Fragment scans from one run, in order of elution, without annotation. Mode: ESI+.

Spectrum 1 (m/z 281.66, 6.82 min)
97.07:53
104.11:52
107.08:52
120.52:61
136.93:87
138.53:100
143.54:42
149.02:45
162.95:51
166.06:56
166.55:41
172.57:52
179.92:44
180.95:40
181.03:53
184.07:47
192.96:43
195.91:52
216.40:53
216.89:36
227.43:50
228.99:52
229.85:37
231.43:64
240.09:41
242.91:36
251.91:38
252.91:47
252.94:41
258.06:37
261.89:42
261.97:42
264.15:36
267.91:47
269.92:36
277.15:55

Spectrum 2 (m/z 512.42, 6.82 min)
107.97:65
133.09:57
163.01:47
177.11:100
195.11:50
220.94:42
242.96:46
262.90:17
278.95:41
304.90:28
315.72:47
324.92:46
327.21:48
328.21:43
335.06:34
338.88:45
344.83:49
359.16:51
372.98:12
376.84:50
392.89:34
397.20:41
397.82:35
404.82:50
404.86:27
412.88:38
418.79:31
435.27:14
444.84:36
446.86:52
448.85:49
452.80:43
458.79:39
458.83:37
473.13:17
476.82:42

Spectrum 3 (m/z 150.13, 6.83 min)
91.06:3
94.07:2
103.06:2
104.05:2
106.06:4
107.07:5
109.05:2
109.09:2
119.07:4
120.08:22
121.09:6
122.07:2
133.08:2
134.10:49
135.10:100
136.11:8
148.12:2
150.13:14

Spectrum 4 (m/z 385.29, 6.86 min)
104.11:8
117.07:7
136.94:7
148.60:5
157.58:10
158.91:7
162.09:6
188.92:10
213.09:10
230.93:6
232.94:7
241.10:6
243.87:6
271.32:8
273.12:7
277.88:6
278.86:8
279.91:6
289.91:9
290.64:9
291.13:8
296.84:7
297.28:8
309.64:7
313.14:7
314.22:5
319.88:9
323.20:6
324.88:6
326.21:7
346.38:9
361.26:6
370.89:8
385.20:9
385.23:10
385.30:100

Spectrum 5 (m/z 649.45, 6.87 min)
104.11:20
117.09:18
171.08:21
177.11:16
184.07:18
219.10:23
240.04:19
271.12:17
314.13:13
316.89:24
341.27:15
358.64:21
371.03:22
376.35:17
384.33:15
397.86:13
402.83:16
411.23:16
430.40:24
468.80:14
470.73:23
472.82:13
487.29:19
488.29:20
501.77:17
506.27:13
528.79:18
529.07:17
530.34:17
532.27:25
534.32:13
564.23:21
564.92:15
632.09:15
649.45:100
649.54:21

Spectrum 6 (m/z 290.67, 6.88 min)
95.09:17
98.97:17
104.11:21
112.99:16
120.52:44
138.53:31
139.04:21
139.53:20
140.03:24
148.53:19
149.55:17
157.54:100
166.06:23
166.55:47
184.07:53
187.07:18
192.96:66
193.90:23
197.90:20
222.93:21
226.01:16
228.06:19
228.93:19
230.59:18
234.92:17
236.14:16
240.03:20
242.91:16
243.44:20
244.04:17
251.91:18
255.00:19
256.01:18
258.44:21
281.67:25
290.67:19

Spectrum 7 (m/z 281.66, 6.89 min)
104.11:80
111.51:19
112.99:51
113.99:12
120.52:41
125.00:37
129.52:40
131.00:13
132.81:10
136.93:21
138.53:61
148.53:34
149.03:15
151.54:18
157.54:73
158.04:20
158.54:18
162.95:34
166.55:42
167.04:12
180.96:13
184.07:100
185.08:21
192.96:15
198.97:14
205.47:12
210.97:20
211.96:10
222.93:12
224.10:12
233.93:11
240.03:14
240.95:12
252.92:11
261.14:11
269.92:11

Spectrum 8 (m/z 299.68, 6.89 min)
97.10:8
104.11:14
111.51:14
111.57:8
112.99:37
113.01:9
120.52:22
129.52:16
136.94:9
138.53:34
148.53:49
157.54:100
158.54:8
162.95:18
163.03:8
166.54:88
173.13:10
180.96:13
184.08:45
192.96:22
195.90:8
210.97:12
222.61:10
226.02:13
228.98:11
252.13:8
253.66:10
254.94:8
257.25:9
273.00:12
277.73:9
277.84:8
281.66:14
290.68:17
296.06:14
299.90:9

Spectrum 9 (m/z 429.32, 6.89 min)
116.11:15
148.53:24
151.53:19
151.66:15
156.14:19
157.53:21
174.15:31
199.50:21
205.50:18
218.51:19
224.94:16
226.97:16
227.51:16
235.48:15
235.54:16
237.98:19
255.49:18
262.95:15
276.98:16
285.17:17
292.90:16
294.92:19
303.19:16
310.77:18
313.21:16
321.47:21
324.33:18
330.89:17
342.93:19
351.64:19
352.87:16
353.87:19
369.23:18
399.05:25
402.85:17
429.32:100

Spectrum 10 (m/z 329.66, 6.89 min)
112.99:42
121.02:17
126.97:17
129.53:18
135.11:18
147.51:17
148.03:20
148.53:87
149.04:17
151.53:17
157.48:18
157.54:100
157.61:21
158.04:19
159.06:17
166.54:85
167.04:31
184.08:40
187.05:19
210.97:22
234.90:17
240.10:27
253.64:19
255.00:20
261.13:23
264.41:18
265.56:18
270.32:28
272.66:19
274.38:17
281.67:31
282.16:18
283.66:21
290.67:50
291.17:34
291.92:26

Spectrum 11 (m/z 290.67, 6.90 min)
104.11:23
112.99:20
116.98:11
120.52:29
125.01:16
138.53:27
148.53:25
157.31:13
157.54:100
157.63:13
162.95:13
166.54:26
173.13:11
181.02:11
184.07:34
184.95:12
192.96:11
204.89:11
204.93:13
218.94:11
223.93:15
235.96:11
240.10:11
241.01:11
254.43:16
254.99:12
258.04:13
259.90:12
262.44:15
267.06:10
271.44:13
272.66:13
274.90:11
281.08:12
281.67:13
282.17:12

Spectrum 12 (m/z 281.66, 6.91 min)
112.99:61
113.51:10
118.92:10
120.52:30
121.02:11
125.00:13
129.53:11
136.93:27
138.53:77
139.04:12
139.15:11
140.52:13
147.54:12
148.53:19
149.03:10
151.54:10
154.95:12
157.54:100
158.04:13
159.54:15
162.95:16
166.52:11
166.54:45
166.93:12
172.95:11
176.06:12
184.07:17
185.90:12
200.58:11
228.98:10
239.93:10
246.07:10
252.92:11
265.15:11
269.92:11
272.94:12

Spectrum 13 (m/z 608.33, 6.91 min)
104.11:100
157.10:15
240.10:26
263.96:13
301.14:15
303.23:13
303.89:15
325.04:14
341.27:15
350.90:15
352.15:15
386.64:14
391.69:14
397.18:14
403.19:15
437.20:15
443.21:15
457.11:14
459.22:18
475.41:18
477.23:23
487.29:18
487.34:14
497.24:17
503.25:23
506.30:49
507.30:17
521.25:15
524.37:14
546.36:16
562.32:51
563.32:21
583.13:14
605.42:26
606.43:14
608.33:27

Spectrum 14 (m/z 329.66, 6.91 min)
97.11:14
112.99:14
138.53:46
146.97:15
148.53:46
149.04:17
149.54:18
157.54:100
158.51:18
159.05:16
162.95:15
166.54:85
167.04:27
168.04:16
175.53:17
175.55:25
176.09:14
184.07:25
226.96:15
242.90:16
245.65:14
253.70:16
255.37:17
258.87:15
263.94:14
264.63:15
272.66:20
286.32:16
290.67:26
291.16:15
299.67:29
308.91:19
310.15:15
314.05:16
327.42:14
329.37:15

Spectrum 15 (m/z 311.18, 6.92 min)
104.11:33
112.02:32
119.09:26
120.52:29
129.53:33
129.57:28
131.52:26
138.53:30
149.03:26
150.14:25
157.54:100
158.04:62
158.50:28
166.54:63
168.52:25
170.54:32
188.93:39
212.45:30
220.09:30
235.08:30
239.01:35
243.00:29
249.88:30
252.88:31
254.00:28
256.37:33
261.14:30
266.66:26
270.92:36
282.02:43
290.75:29
290.89:29
291.19:37
306.93:30
311.27:41
311.41:33

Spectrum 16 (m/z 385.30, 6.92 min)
104.11:32
145.93:22
184.08:24
218.01:32
220.49:30
223.88:39
241.94:30
242.90:35
257.87:27
267.17:24
268.17:30
273.01:23
278.86:25
285.17:24
286.19:29
290.65:27
297.85:25
299.90:41
303.19:32
315.43:22
319.38:38
321.19:27
321.86:30
330.85:22
331.37:33
332.94:26
333.21:30
336.22:37
336.92:33
349.63:30
351.22:22
354.39:30
358.92:29
365.05:28
383.27:27
385.29:100

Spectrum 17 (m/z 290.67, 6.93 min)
104.11:41
105.11:35
112.98:44
118.92:33
138.53:43
139.03:39
148.53:39
150.63:30
151.98:32
154.94:30
157.02:34
157.54:100
158.04:43
158.96:43
166.55:64
183.61:43
184.07:28
184.31:43
188.08:33
192.96:69
204.42:34
215.95:39
221.07:32
222.93:39
228.88:32
231.08:37
231.13:39
233.91:32
240.94:33
250.46:38
261.42:50
268.02:32
269.93:39
273.96:32
278.94:32
288.11:29

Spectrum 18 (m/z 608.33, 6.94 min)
104.11:100
180.95:20
196.95:20
197.98:20
222.01:18
234.06:25
255.13:25
270.97:19
276.96:18
277.95:22
293.82:22
300.05:16
322.01:21
342.88:25
359.68:23
361.27:19
396.33:15
410.82:18
424.88:18
429.19:20
444.22:18
446.88:15
465.23:20
481.25:17
482.81:26
484.31:20
495.24:16
503.24:23
504.28:21
506.29:20
516.79:16
525.77:15
562.32:28
564.33:16
605.44:21
606.43:18

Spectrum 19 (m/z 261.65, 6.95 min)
46.20:17
97.99:36
121.03:25
134.94:31
136.93:26
152.95:33
154.94:23
156.92:28
170.96:17
171.04:27
180.95:38
184.46:25
200.93:59
205.14:23
206.93:20
207.07:31
213.09:35
214.91:18
218.92:48
218.94:53
219.93:22
222.18:34
229.93:27
231.43:27
236.95:100
237.95:25
238.95:17
241.68:20
241.94:33
244.94:29
254.95:32
255.96:31
258.97:30
259.12:35
259.97:20
261.96:19

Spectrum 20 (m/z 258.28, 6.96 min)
112.94:52
114.97:43
118.92:35
134.10:35
139.05:44
146.91:53
155.07:50
166.90:27
172.96:33
175.91:34
177.41:51
191.94:48
198.92:64
199.58:23
199.92:30
200.00:29
200.93:68
202.15:17
212.92:43
216.94:54
218.94:100
220.13:17
221.44:48
222.94:44
234.94:48
235.93:56
236.95:42
237.95:18
239.59:40
246.90:16
250.87:35
252.94:31
252.97:55
253.94:26
254.86:24
254.97:51

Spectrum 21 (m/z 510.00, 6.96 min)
109.10:23
117.09:35
129.99:30
133.09:28
160.55:26
288.92:30
300.61:27
310.21:34
338.92:23
345.89:30
348.86:23
352.86:33
352.90:27
364.87:27
370.60:23
370.89:23
372.89:36
385.86:43
387.62:32
388.90:29
389.89:24
397.21:25
399.04:28
403.16:29
408.18:30
427.07:26
433.84:30
449.24:27
453.83:28
467.21:27
468.17:26
468.84:27
475.80:41
492.34:27
507.33:24
510.30:100

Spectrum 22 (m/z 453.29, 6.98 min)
133.09:15
166.09:13
174.15:9
175.03:13
206.00:11
227.21:12
290.67:11
291.12:9
295.17:12
296.87:11
302.90:9
310.91:9
311.86:13
325.23:12
332.85:10
335.15:9
359.02:10
359.90:14
361.18:9
370.88:12
372.82:9
377.88:13
383.53:13
385.18:10
385.93:18
388.90:11
390.88:11
404.36:13
404.85:9
413.20:10
417.84:14
430.21:9
438.19:9
451.29:22
453.17:15
453.30:100

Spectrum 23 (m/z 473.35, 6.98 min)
128.95:15
134.09:21
139.06:18
200.05:19
202.07:14
246.90:15
251.09:18
270.31:14
270.96:12
284.88:16
296.87:17
311.32:13
336.91:20
341.37:13
347.14:15
350.17:20
351.14:27
359.87:27
366.85:15
370.87:14
372.83:19
372.86:13
373.21:13
374.89:13
376.05:12
376.21:14
393.87:12
394.89:17
405.27:17
408.92:12
423.18:11
426.87:19
428.22:12
430.81:21
455.89:13
473.34:100

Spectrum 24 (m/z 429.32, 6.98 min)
97.07:6
99.11:7
134.10:7
136.04:7
140.14:8
163.03:7
177.00:9
209.07:9
214.91:6
226.95:7
232.95:9
275.13:6
276.89:10
289.11:6
294.91:6
310.25:7
310.91:8
311.29:28
312.30:15
312.90:8
313.28:6
321.13:10
327.86:8
334.88:7
337.17:8
338.85:6
339.04:8
341.14:7
343.88:6
344.85:5
346.87:8
350.87:7
369.30:7
378.34:8
388.37:7
429.32:100

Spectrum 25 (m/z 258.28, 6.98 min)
112.93:22
123.08:25
125.94:22
138.18:20
148.91:28
158.92:32
166.94:26
170.95:24
173.93:36
182.92:22
184.06:26
191.94:49
194.91:22
195.91:22
198.92:28
200.93:70
201.93:19
209.07:23
212.92:20
216.93:29
217.93:20
218.94:73
220.50:21
223.92:31
227.06:28
232.86:24
233.18:29
234.43:22
234.94:57
236.95:100
237.94:21
237.96:28
246.12:21
252.94:18
254.96:24
255.95:21

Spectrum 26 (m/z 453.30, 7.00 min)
196.08:32
300.93:24
311.42:27
332.91:23
341.25:26
344.24:25
350.88:27
352.86:28
356.61:34
360.24:26
365.87:26
366.87:35
371.15:24
378.86:27
380.84:34
382.37:32
384.88:36
386.20:27
388.90:26
389.90:27
392.80:34
393.23:31
394.94:29
395.88:39
405.28:24
406.87:25
409.89:26
413.29:44
413.32:27
413.71:30
414.26:29
417.85:30
420.27:23
451.31:26
453.18:50
453.29:100

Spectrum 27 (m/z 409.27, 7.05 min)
144.07:42
155.00:41
184.07:44
252.91:48
256.89:48
264.28:51
272.10:42
274.17:57
274.92:47
291.90:52
292.89:76
297.23:45
301.51:66
319.96:45
320.18:52
321.91:37
322.63:49
331.09:45
332.86:37
334.85:40
334.95:56
342.24:39
343.22:43
349.15:39
350.82:38
350.85:39
352.87:53
361.68:51
370.88:43
371.88:43
372.34:56
390.47:54
406.75:41
407.19:51
409.22:39
409.27:100

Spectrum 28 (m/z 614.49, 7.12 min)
59.51:28
119.09:27
121.08:24
133.09:100
135.10:24
158.97:24
161.11:27
177.11:30
235.21:34
269.14:32
328.20:23
371.22:29
386.82:22
392.86:18
415.24:33
416.26:22
424.31:31
458.81:29
463.84:22
463.94:18
467.84:21
475.32:25
488.80:19
494.85:22
502.91:26
514.81:31
516.82:33
518.79:23
525.79:18
526.81:21
528.76:21
540.75:34
546.82:18
547.37:21
563.14:19
578.91:22

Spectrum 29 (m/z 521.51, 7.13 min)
165.05:69
184.08:50
253.17:54
280.13:66
302.88:69
315.23:59
340.85:55
342.32:46
367.23:64
368.84:56
382.83:61
386.48:66
388.88:52
392.99:55
395.48:77
395.99:60
413.27:48
417.07:54
423.20:50
423.62:50
424.49:59
434.86:54
441.82:52
444.79:88
451.22:67
455.08:52
473.34:56
496.78:67
498.50:58
499.50:55
502.79:49
507.54:69
508.03:58
516.24:48
521.18:60
521.34:100

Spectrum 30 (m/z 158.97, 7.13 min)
74.19:5
101.95:47
116.93:100
120.94:39
137.98:18
142.99:75
146.10:57
150.95:35
156.97:35

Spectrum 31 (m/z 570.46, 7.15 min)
133.09:100
134.09:18
177.12:40
211.14:20
221.14:20
262.94:16
265.18:18
266.00:15
283.20:31
303.18:21
327.19:21
340.29:24
371.22:59
379.83:15
383.32:26
396.01:21
396.84:15
399.87:24
404.85:20
406.87:17
417.09:19
437.20:18
442.82:22
443.23:15
446.29:33
468.26:24
471.80:20
474.83:20
482.87:19
484.26:22
488.82:22
506.79:14
527.40:25
536.78:17
539.90:18
540.78:15

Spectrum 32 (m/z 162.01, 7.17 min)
88.95:33
92.05:48
97.96:49
98.96:29
102.95:44
105.08:42
106.96:73
107.08:23
116.93:34
118.07:27
120.03:32
120.08:42
120.95:38
121.09:27
124.98:42
130.94:38
134.09:100
134.94:44
135.03:18
135.10:39
142.90:36
144.09:25
145.08:25
146.10:37
147.98:21
149.12:48
161.96:41

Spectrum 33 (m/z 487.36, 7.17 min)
122.99:2
123.05:3
137.06:2
155.07:2
158.96:2
209.09:3
276.90:2
279.09:2
283.12:2
289.22:2
305.15:2
306.01:2
312.91:3
321.60:2
330.33:2
330.92:2
331.92:2
333.85:2
372.83:2
392.84:2
392.89:2
401.82:2
402.20:3
408.03:3
417.86:2
419.48:3
420.17:2
422.91:2
428.82:2
445.27:2
448.83:3
487.24:3
487.36:100
487.47:2
487.58:2
487.70:2

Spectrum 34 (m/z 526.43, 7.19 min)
104.11:43
107.96:19
133.09:58
172.96:28
177.12:30
179.13:21
184.07:100
185.07:32
239.16:24
283.18:27
284.85:27
310.93:18
312.92:18
339.28:29
353.31:22
379.18:30
381.82:26
392.84:34
396.83:22
416.86:31
418.83:30
426.88:19
437.20:29
446.85:19
452.26:26
453.34:28
459.39:34
461.83:20
483.18:27
506.29:25
507.36:28
509.91:21
514.84:26
523.31:22
524.37:19
526.42:21

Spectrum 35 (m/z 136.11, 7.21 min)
45.51:4
93.06:35
97.96:41
106.06:34
107.08:31
116.93:37
118.09:29
120.08:52
121.09:100
121.94:32
122.09:36
134.10:43
136.11:78

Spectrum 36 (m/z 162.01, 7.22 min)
77.74:6
101.95:42
104.05:47
105.06:44
107.07:17
108.08:26
116.93:56
120.10:11
133.98:67
134.10:100
135.10:44
138.96:45
145.08:87
146.08:29
149.13:49
156.96:13

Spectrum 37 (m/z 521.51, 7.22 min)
133.09:42
135.00:56
140.15:43
159.09:52
184.08:52
226.95:59
267.12:58
348.48:59
349.16:47
370.85:49
379.00:43
386.49:59
388.85:66
409.38:49
418.84:43
422.82:65
446.30:47
451.49:100
452.01:57
457.79:51
467.93:57
471.34:48
472.82:57
478.18:61
480.49:70
481.20:46
493.27:42
497.17:47
498.55:60
498.81:50
507.51:77
519.22:44
519.28:43
519.32:52
521.17:47
521.35:57

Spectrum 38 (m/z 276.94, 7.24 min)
71.78:58
99.99:41
116.93:100
126.10:60
133.10:41
134.94:41
136.93:80
136.96:33
139.08:35
144.91:54
144.93:43
154.94:48
160.99:45
162.94:44
166.08:47
170.96:37
175.90:55
180.95:90
183.90:38
190.96:45
194.91:32
198.91:35
198.96:45
204.41:34
212.93:35
216.94:33
218.94:41
223.93:45
236.94:50
237.94:41
243.92:53
246.93:38
250.92:46
254.83:51
262.15:36
269.92:48

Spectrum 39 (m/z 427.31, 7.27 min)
129.52:72
137.13:53
141.52:63
158.96:42
180.95:56
195.97:39
214.92:51
220.93:53
225.92:56
232.93:59
234.91:38
252.64:75
258.09:77
294.83:40
295.03:46
296.87:51
297.89:59
307.21:68
312.89:41
312.91:52
319.19:37
320.86:57
327.89:63
328.92:89
332.35:57
333.85:58
336.87:39
338.22:41
341.20:52
342.83:53
357.21:55
364.89:56
379.34:49
388.91:57
394.21:56
427.30:100

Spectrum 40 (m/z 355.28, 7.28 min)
113.04:20
174.94:22
187.06:25
200.93:15
201.00:17
210.89:12
212.94:25
223.91:18
230.94:21
232.94:14
238.90:16
240.92:21
242.95:17
243.87:23
248.94:29
252.91:17
256.86:35
256.91:28
258.88:28
260.88:17
261.93:21
268.87:19
272.88:17
274.35:21
278.87:20
282.91:19
288.89:18
294.91:24
306.90:21
310.17:21
311.83:22
312.90:25
312.93:23
330.88:25
331.86:22
355.29:100

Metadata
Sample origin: Homo sapiens
Acquired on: maXis
Preparation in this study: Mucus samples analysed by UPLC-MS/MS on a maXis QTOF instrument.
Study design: Mucus samples from cystic fibrosis patients (paired lung and sinus), non-CF sinusitis patients and healthy controls were profiled by LC-MS/MS. The design allows comparing sample site (lung vs sinus) within patients.
Material: sinus mucus
Title: CF sinusitis samples
MassIVE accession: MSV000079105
